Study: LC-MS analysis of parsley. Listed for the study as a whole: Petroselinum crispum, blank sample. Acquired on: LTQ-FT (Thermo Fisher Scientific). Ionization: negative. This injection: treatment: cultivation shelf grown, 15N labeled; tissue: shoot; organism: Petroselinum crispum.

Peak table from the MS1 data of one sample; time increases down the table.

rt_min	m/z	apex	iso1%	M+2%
56.64	557.1561	4.9e4	-	-
56.64	557.1684	3.5e4	-	-
56.64	739.2111	3.1e4	-	-
56.64	557.1727	2.8e4	-	-
56.64	513.1307	2.7e4	-	-
56.64	557.1797	2.6e4	-	-
56.67	1207.2804	6.7e4	-	-
56.67	1203.3203	4.0e4	36	-
56.67	655.0990	3.8e4	-	-
56.67	425.2075	2.8e4	-	-
56.71	1139.2274	4.0e4	-	-
56.74	1137.2527	2.8e4	52	-
56.77	1169.1864	6.8e4	52	24
56.77	1153.2235	5.6e4	-	-
56.77	1157.4070	2.2e4	-	-
56.80	1190.3922	3.0e4	-	-
56.84	632.2534	2.5e4	-	-
56.84	507.1877	2.5e4	-	-
56.90	1145.2813	3.3e4	80	24
56.94	957.3048	2.3e4	46	-
57.01	943.2675	4.8e4	51	19
57.01	665.2762	2.4e4	49	-
57.04	787.2457	4.1e4	35	-
57.07	557.1872	7.8e4	27	-
57.10	587.1404	1.1e5	27	-
57.14	1071.5038	2.6e4	59	14
57.18	979.3259	3.4e4	52	20
57.22	572.1352	7.5e4	60	-
57.22	594.1299	5.8e4	70	-
57.32	577.2289	9.8e4	29	5
57.32	661.2441	3.4e4	39	-
57.39	483.2447	1.0e5	21	3
57.43	437.2391	3.2e4	22	-
57.43	801.2040	2.1e4	45	12
57.54	855.2353	4.8e4	52	11
57.62	613.2498	7.0e4	30	-
57.62	589.3227	6.0e4	29	-
57.62	545.3333	2.0e4	33	-
57.70	833.2512	6.3e4	42	11
57.70	497.2603	2.8e4	-	-
